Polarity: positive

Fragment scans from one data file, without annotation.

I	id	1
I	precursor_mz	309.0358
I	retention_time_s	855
n,M/Z,Height
1,59.0603,100

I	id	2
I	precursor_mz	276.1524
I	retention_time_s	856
n,M/Z,Height
1,83.0473,7
2,84.0783,100
3,98.9891,7
4,234.1860,7

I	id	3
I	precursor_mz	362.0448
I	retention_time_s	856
n,M/Z,Height
1,69.0324,4
2,136.0606,27
3,137.0457,100
4,150.0589,4
5,165.0884,4

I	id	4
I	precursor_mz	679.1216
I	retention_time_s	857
n,M/Z,Height
1,85.0276,11
2,103.0493,11
3,136.0409,5
4,136.0589,17
5,148.0551,5
6,148.0569,11
7,185.0620,5
8,193.0795,17
9,229.0753,5
10,325.1168,5
11,348.0768,100
12,425.0103,5
13,428.0405,36
14,500.0535,28
15,500.0692,22
16,528.1408,5
17,539.0603,17
18,540.0541,65
19,548.5364,5
20,662.0980,17

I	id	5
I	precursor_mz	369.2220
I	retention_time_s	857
n,M/Z,Height
1,59.0635,100
2,84.0795,33
3,147.0600,33
4,157.1073,33
5,199.1451,29
6,209.1473,67
7,250.0871,29
8,316.1724,29
9,333.2221,29
10,351.1269,33
11,369.2224,67

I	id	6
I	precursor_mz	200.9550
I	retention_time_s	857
n,M/Z,Height
1,59.0582,27
2,70.0701,65
3,86.0604,32
4,98.0342,32
5,105.0698,65
6,111.0639,100
7,116.0366,27
8,121.0919,27
9,128.1423,100
10,143.0882,27
11,182.0747,27

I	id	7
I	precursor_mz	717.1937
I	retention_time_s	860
n,M/Z,Height
1,524.9667,2
2,549.1308,2
3,700.2040,3
4,717.1906,100

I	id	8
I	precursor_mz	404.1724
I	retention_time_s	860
n,M/Z,Height
1,70.0630,20
2,107.9636,17
3,115.0864,20
4,130.0483,20
5,141.1150,17
6,162.1154,80
7,175.1089,20
8,175.1163,60
9,186.0766,20
10,214.0854,17
11,281.0456,20
12,286.1479,20
13,289.0238,40
14,300.8976,17
15,304.1645,60
16,333.1685,20
17,386.0924,20
18,404.1706,100

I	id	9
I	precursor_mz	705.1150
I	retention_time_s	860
n,M/Z,Height
1,527.1578,100

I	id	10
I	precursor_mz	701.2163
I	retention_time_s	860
n,M/Z,Height
1,196.0656,16
2,295.1133,7
3,370.0620,7
4,450.0151,8
5,491.2447,7
6,674.8030,7
7,692.8460,7
8,701.2267,100

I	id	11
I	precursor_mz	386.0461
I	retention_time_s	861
n,M/Z,Height
1,119.0111,49
2,159.0338,49
3,270.0477,49
4,279.1335,43
5,306.0721,49
6,368.1173,100

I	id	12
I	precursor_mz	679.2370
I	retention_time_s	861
n,M/Z,Height
1,73.0900,4
2,123.0503,5
3,136.0568,15
4,148.0615,27
5,163.0610,10
6,186.0760,4
7,193.0730,15
8,193.0827,98
9,218.0766,4
10,229.0682,10
11,235.0640,10
12,242.0793,5
13,282.2217,4
14,320.1046,10
15,332.0521,5
16,333.0471,15
17,348.0469,10
18,348.0704,100
19,409.1506,4
20,415.0135,10
21,426.0447,5
22,428.0361,48
23,500.0549,19
24,539.0487,19
25,540.0424,31
26,540.0620,59
27,557.0830,10
28,662.0994,19

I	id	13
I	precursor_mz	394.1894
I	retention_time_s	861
n,M/Z,Height
1,45.0340,20
2,73.0386,17
3,115.0367,17
4,153.0669,17
5,158.1005,40
6,175.0809,20
7,175.1218,40
8,184.0938,17
9,222.1227,17
10,247.0529,17
11,268.0011,17
12,274.1488,100
13,341.0905,17

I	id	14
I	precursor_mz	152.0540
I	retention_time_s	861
n,M/Z,Height
1,43.0376,43
2,59.0484,49
3,81.0601,43
4,108.0510,49
5,124.0720,100

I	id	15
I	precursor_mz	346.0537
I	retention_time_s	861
n,M/Z,Height
1,98.9835,100
2,137.0456,21
3,174.9919,6

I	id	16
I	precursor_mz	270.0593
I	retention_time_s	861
n,M/Z,Height
1,133.1006,100
2,154.1015,43
3,193.0874,49

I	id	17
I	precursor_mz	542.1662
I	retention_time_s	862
n,M/Z,Height
1,133.1020,8
2,136.0620,19
3,208.1018,8
4,232.0762,19
5,340.1843,8
6,414.1948,8
7,428.0284,19
8,447.1826,8
9,497.1276,10
10,542.1711,100

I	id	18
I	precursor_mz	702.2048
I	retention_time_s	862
n,M/Z,Height
1,169.0387,1
2,477.2271,1
3,657.1440,3
4,676.0410,1
5,699.9962,1
6,702.1987,100

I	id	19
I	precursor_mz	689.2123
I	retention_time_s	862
n,M/Z,Height
1,297.1156,8
2,416.2466,8
3,432.0655,9
4,494.8933,8
5,509.1998,8
6,687.0367,8
7,689.2077,100

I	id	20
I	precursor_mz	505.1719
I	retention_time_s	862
n,M/Z,Height
1,69.0335,43
2,85.0198,49
3,122.1048,43
4,138.1051,43
5,145.0410,49
6,163.0561,49
7,163.0615,100
8,304.8693,43
9,390.1601,49
10,417.0318,43
11,505.1665,100

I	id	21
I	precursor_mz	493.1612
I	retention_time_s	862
n,M/Z,Height
1,318.8842,10
2,363.1078,10
3,388.1205,24
4,413.1277,10
5,438.7863,10
6,493.1635,100

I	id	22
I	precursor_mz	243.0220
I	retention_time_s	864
n,M/Z,Height
1,57.0690,29
2,67.0527,33
3,95.0283,29
4,98.9849,100
5,109.0272,33
6,189.0754,29

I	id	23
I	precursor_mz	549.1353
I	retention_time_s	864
n,M/Z,Height
1,147.0003,5
2,267.0487,44
3,429.0911,100

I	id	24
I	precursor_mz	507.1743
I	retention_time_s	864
n,M/Z,Height
1,203.0516,1
2,208.0531,6
3,211.0889,1
4,251.1171,1
5,388.0816,1
6,388.1259,24
7,406.1351,6
8,419.1566,3
9,462.1246,1
10,463.1897,4
11,505.5286,1
12,505.5822,3
13,507.1762,100

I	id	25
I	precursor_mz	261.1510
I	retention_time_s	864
n,M/Z,Height
1,53.0366,29
2,69.0311,33
3,84.0434,33
4,84.0807,100
5,85.0274,100
6,98.9820,33
7,103.0377,29
8,109.0256,67
9,127.0376,33
10,209.0801,33
11,227.1132,29

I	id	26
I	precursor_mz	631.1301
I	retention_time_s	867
n,M/Z,Height
1,246.2234,7
2,365.1143,8
3,451.0404,8
4,451.0702,16
5,483.1957,7
6,511.0690,8
7,629.1666,7
8,631.1279,100

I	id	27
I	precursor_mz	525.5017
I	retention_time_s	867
n,M/Z,Height
1,85.0288,24
2,145.0426,24
3,145.0460,100
4,147.0565,24
5,163.0632,74

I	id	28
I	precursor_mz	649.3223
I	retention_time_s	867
n,M/Z,Height
1,438.6630,1
2,529.1724,3
3,631.3220,2
4,647.2675,1
5,649.3176,100

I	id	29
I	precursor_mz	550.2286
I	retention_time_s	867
n,M/Z,Height
1,46.0650,100
2,72.0815,11
3,85.0288,26
4,147.0616,11
5,163.0578,26
6,206.0611,11
7,221.0849,26
8,325.1115,13
9,353.1589,11
10,369.1200,13
11,408.0771,13
12,408.9418,13
13,515.2260,11

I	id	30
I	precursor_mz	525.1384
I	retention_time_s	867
n,M/Z,Height
1,74.0502,1
2,127.0314,1
3,145.0494,4
4,147.0548,2
5,147.0667,1
6,163.0668,4
7,165.0647,2
8,325.1064,1
9,347.0959,2
10,363.0732,1
11,507.1135,2
12,523.4990,2
13,525.1403,100

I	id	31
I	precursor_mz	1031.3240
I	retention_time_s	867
n,M/Z,Height
1,527.1609,100

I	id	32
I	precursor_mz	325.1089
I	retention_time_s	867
n,M/Z,Height
1,46.0640,100
2,59.0591,67
3,78.9921,33
4,95.0570,33
5,101.0596,29
6,112.0845,33
7,131.0803,29
8,208.1158,29
9,226.0470,33

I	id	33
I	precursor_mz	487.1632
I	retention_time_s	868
n,M/Z,Height
1,85.0262,33
2,85.0301,67
3,130.0482,29
4,139.0794,33
5,145.0511,100
6,163.0543,33
7,181.0103,29
8,470.1262,33
9,475.2863,29

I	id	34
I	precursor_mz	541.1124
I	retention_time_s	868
n,M/Z,Height
1,247.0860,88
2,281.0408,100
3,303.7291,88
4,501.6794,88
5,523.1237,100

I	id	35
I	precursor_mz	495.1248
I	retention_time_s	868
n,M/Z,Height
1,277.0725,6
2,340.1653,6
3,347.0687,7
4,370.9565,6
5,442.2744,6
6,467.1435,7
7,495.1305,100

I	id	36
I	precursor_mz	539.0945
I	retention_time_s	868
n,M/Z,Height
1,73.0469,32
2,147.0598,32
3,163.0577,65
4,221.0784,32
5,223.0601,32
6,263.1206,27
7,282.0479,100
8,283.0500,65
9,284.0420,100
10,297.0795,27
11,328.9391,32
12,343.0100,32
13,402.1085,27
14,418.0288,100
15,486.2010,27
16,530.2859,27
17,539.0920,100

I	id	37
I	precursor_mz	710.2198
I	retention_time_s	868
n,M/Z,Height
1,206.0550,100
2,710.2278,8

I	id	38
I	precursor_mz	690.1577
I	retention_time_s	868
n,M/Z,Height
1,169.1007,15
2,185.9884,87
3,525.5098,15
4,527.1478,87
5,528.1628,35
6,629.1176,17
7,645.1458,17
8,645.1565,52
9,690.1552,100

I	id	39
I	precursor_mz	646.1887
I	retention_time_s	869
n,M/Z,Height
1,142.0262,100

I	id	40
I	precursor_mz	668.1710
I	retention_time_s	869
n,M/Z,Height
1,527.1609,100

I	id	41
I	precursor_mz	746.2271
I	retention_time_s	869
n,M/Z,Height
1,343.0491,7
2,527.1511,100
3,590.9533,7
4,686.7544,7
5,713.1840,7
6,728.2052,8
7,730.8952,7
8,741.0059,8

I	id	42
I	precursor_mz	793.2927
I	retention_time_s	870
n,M/Z,Height
1,70.0628,49
2,146.9628,43
3,170.0906,49
4,213.0887,49
5,274.0927,49
6,322.2014,43
7,527.1409,100
8,601.9906,43
9,707.3777,43
10,735.0682,43
11,748.4122,49
12,775.2144,43

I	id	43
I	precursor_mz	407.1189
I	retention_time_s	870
n,M/Z,Height
1,97.0476,17
2,99.0560,100
3,170.0286,17
4,182.0799,40
5,186.9500,17
6,203.0417,20
7,208.0330,20
8,224.0605,20
9,228.0317,20
10,246.0352,20
11,257.0041,17
12,282.0550,17
13,309.0717,20
14,390.0934,17

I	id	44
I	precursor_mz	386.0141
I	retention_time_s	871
n,M/Z,Height
1,46.0640,40
2,103.0876,17
3,112.0474,80
4,126.0672,17
5,147.1177,17
6,159.0242,20
7,174.0393,20
8,290.1096,17
9,306.0459,100
10,315.1878,17
11,368.0669,20

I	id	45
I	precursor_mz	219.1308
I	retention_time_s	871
n,M/Z,Height
1,42.0321,23
2,44.0510,9
3,53.0397,11
4,70.0641,100
5,81.0701,11
6,81.0726,11
7,84.0422,35
8,90.0522,11
9,102.0548,11
10,117.0706,9
11,130.0802,23
12,130.0850,46
13,139.0380,11
14,145.0933,11
15,161.0899,11
16,175.0771,11
17,192.0146,9
18,203.1397,23

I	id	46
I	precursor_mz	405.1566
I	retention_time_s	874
n,M/Z,Height
1,59.0614,17
2,95.0598,17
3,102.0535,40
4,130.0515,100
5,147.0669,20
6,147.0771,80
7,193.0814,17
8,196.0672,40
9,213.0912,40
10,223.0855,17
11,265.1111,17
12,296.1306,17
13,344.8263,20
14,358.1483,17

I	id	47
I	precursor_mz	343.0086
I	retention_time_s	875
n,M/Z,Height
1,44.0455,8
2,44.0483,22
3,57.0680,15
4,59.0656,15
5,71.0858,22
6,84.0795,6
7,99.0449,6
8,101.0231,100
9,119.0291,8
10,140.9067,8
11,158.9500,15
12,197.1056,6
13,238.9170,15
14,240.2262,22
15,256.9031,8
16,256.9413,30
17,261.1337,6
18,306.9449,8

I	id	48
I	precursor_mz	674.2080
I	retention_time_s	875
n,M/Z,Height
1,629.1340,9
2,629.1763,98
3,629.1938,100
4,674.2172,24

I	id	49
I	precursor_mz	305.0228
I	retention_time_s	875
n,M/Z,Height
1,69.0697,4
2,111.1169,6
3,120.9652,100
4,142.9505,7
5,164.0032,38

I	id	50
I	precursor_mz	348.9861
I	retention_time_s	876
n,M/Z,Height
1,97.0282,23
2,98.9834,4
3,124.9358,6
4,136.0619,43
5,137.0421,100
6,164.9313,6
7,207.9722,10

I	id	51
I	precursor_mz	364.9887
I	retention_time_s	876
n,M/Z,Height
1,59.0613,17
2,97.0324,4
3,120.9697,8
4,123.0552,17
5,136.0358,4
6,137.0488,12
7,145.9987,8
8,152.0533,17
9,153.0617,17
10,180.8951,4
11,180.9290,17
12,185.0408,8
13,201.9658,4
14,201.9678,4
15,203.0577,23
16,249.0720,8
17,260.0919,4
18,260.9046,12
19,278.9095,100
20,285.8938,4
21,303.9049,4
22,303.9441,12
23,321.9022,4
